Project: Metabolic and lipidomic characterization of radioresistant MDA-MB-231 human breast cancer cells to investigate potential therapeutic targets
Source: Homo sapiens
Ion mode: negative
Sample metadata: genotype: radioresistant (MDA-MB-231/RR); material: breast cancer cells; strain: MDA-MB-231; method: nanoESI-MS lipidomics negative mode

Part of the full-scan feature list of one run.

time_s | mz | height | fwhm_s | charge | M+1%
43 | 1062.4 | 3.1e3 | 4 | - | -
43 | 693.6 | 2.9e3 | 8 | - | -
43 | 810.2 | 4.8e3 | 11 | 1 | 54
43 | 864.6 | 4.6e3 | 4 | - | -
43 | 834.6 | 3.9e3 | 7 | - | -
43 | 536.2 | 6.6e3 | 3 | - | -
43 | 606.5 | 5.3e3 | 4 | - | -
43 | 598.2 | 4.8e3 | 7 | - | -
43 | 596.8 | 2.9e3 | 1 | - | -
43 | 635.0 | 2.8e3 | 6 | - | -
44 | 580.2 | 5.9e3 | 9 | - | -
44 | 719.6 | 4.6e3 | 5 | - | -
44 | 575.8 | 4.5e3 | 6 | - | -
44 | 577.6 | 3.9e3 | 3 | - | -
44 | 1014.6 | 3.7e3 | 8 | - | -
44 | 1063.7 | 3.3e3 | 9 | - | -
44 | 557.0 | 5.5e3 | 12 | - | -
44 | 552.1 | 4.7e3 | 11 | - | -
44 | 591.6 | 3.9e3 | 8 | - | -
44 | 598.2 | 3.8e3 | 8 | - | -
44 | 1088.6 | 3.2e3 | 6 | - | -
44 | 820.3 | 3.1e3 | 1 | - | -
44 | 605.4 | 2.7e3 | 3 | - | -
44 | 586.3 | 6.5e3 | 1 | - | -
44 | 1041.4 | 4.4e3 | 4 | - | -
44 | 579.2 | 3.9e3 | 3 | - | -
44 | 775.6 | 3.6e3 | 2 | - | -
44 | 624.0 | 3.0e3 | 5 | - | -
44 | 644.1 | 2.7e3 | 11 | 1 | 63
44 | 816.5 | 2.7e3 | 2 | - | -
44 | 590.2 | 5.3e3 | 4 | 1 | 61
44 | 607.2 | 5.0e3 | 3 | - | -
44 | 581.9 | 4.6e3 | 1 | - | -
44 | 640.3 | 2.8e3 | 3 | - | -
44 | 694.5 | 2.7e3 | 2 | - | -
44 | 549.9 | 5.3e3 | 3 | 1 | 52
44 | 509.1 | 5.2e3 | 3 | - | -
44 | 773.6 | 3.0e3 | 7 | - | -
44 | 510.3 | 2.9e3 | 10 | - | -
44 | 539.8 | 2.7e3 | 1 | - | -
44 | 595.1 | 6.0e3 | 7 | - | -
44 | 759.2 | 5.0e3 | 11 | - | -
44 | 750.6 | 4.4e3 | 4 | - | -
44 | 632.9 | 4.0e3 | 10 | - | -
44 | 508.7 | 3.7e3 | 10 | - | -
44 | 550.3 | 3.6e3 | 3 | - | -
44 | 533.7 | 2.8e3 | 3 | - | -
44 | 884.9 | 2.7e3 | 1 | - | -
44 | 568.1 | 5.9e3 | 3 | 1 | 60
44 | 1048.9 | 2.8e3 | 1 | - | -
44 | 809.2 | 4.6e3 | 6 | - | -
44 | 635.0 | 3.3e3 | 2 | - | -
44 | 831.2 | 3.1e3 | 9 | - | -
44 | 1087.9 | 2.9e3 | 3 | - | -
44 | 777.6 | 2.8e3 | 4 | - | -
45 | 567.3 | 5.9e3 | 6 | - | -
45 | 863.6 | 5.1e3 | 2 | - | -
45 | 580.4 | 4.6e3 | 5 | - | -
45 | 806.6 | 4.6e3 | 1 | - | -
45 | 834.4 | 3.8e3 | 7 | - | -
45 | 766.5 | 3.6e3 | 2 | - | -
45 | 1042.2 | 3.5e3 | 11 | - | -
45 | 721.5 | 3.1e3 | 3 | - | -
45 | 1042.5 | 3.1e3 | 14 | - | -
45 | 1039.4 | 3.0e3 | 5 | - | -
45 | 862.5 | 2.7e3 | 3 | - | -
45 | 590.0 | 6.2e3 | 3 | - | -
45 | 749.6 | 4.5e3 | 5 | - | -
45 | 833.5 | 4.4e3 | 7 | - | -
45 | 889.7 | 4.2e3 | 2 | - | -
45 | 576.3 | 4.1e3 | 4 | - | -
45 | 1065.8 | 3.7e3 | 7 | - | -
45 | 641.0 | 3.0e3 | 9 | - | -
45 | 1083.4 | 2.8e3 | 6 | - | -
45 | 1042.4 | 2.8e3 | 3 | - | -
45 | 1060.6 | 2.7e3 | 6 | - | -
45 | 561.2 | 6.3e3 | 12 | - | -
45 | 616.4 | 5.9e3 | 2 | - | -
45 | 614.0 | 5.3e3 | 3 | - | -
45 | 835.5 | 4.8e3 | 9 | - | -
45 | 510.9 | 4.3e3 | 6 | - | -
45 | 1063.4 | 2.8e3 | 1 | - | -
45 | 533.0 | 2.7e3 | 11 | - | -
45 | 748.6 | 6.4e3 | 6 | - | -
45 | 776.5 | 3.6e3 | 2 | - | -
45 | 1037.5 | 3.2e3 | 3 | - | -
45 | 539.1 | 6.4e3 | 2 | - | -
45 | 600.0 | 5.1e3 | 14 | 1 | 62
45 | 757.6 | 4.4e3 | 1 | - | -
45 | 774.5 | 4.0e3 | 7 | - | -
45 | 844.5 | 3.6e3 | 3 | - | -
45 | 792.4 | 3.4e3 | 4 | - | -
45 | 764.4 | 3.3e3 | 3 | - | -
45 | 865.7 | 3.3e3 | 3 | - | -
45 | 637.1 | 3.1e3 | 9 | - | -
45 | 1013.3 | 2.7e3 | 2 | - | -
45 | 565.7 | 6.1e3 | 4 | - | -
45 | 1069.9 | 3.8e3 | 2 | - | -
45 | 606.1 | 3.6e3 | 6 | - | -
45 | 1054.8 | 3.6e3 | 2 | - | -
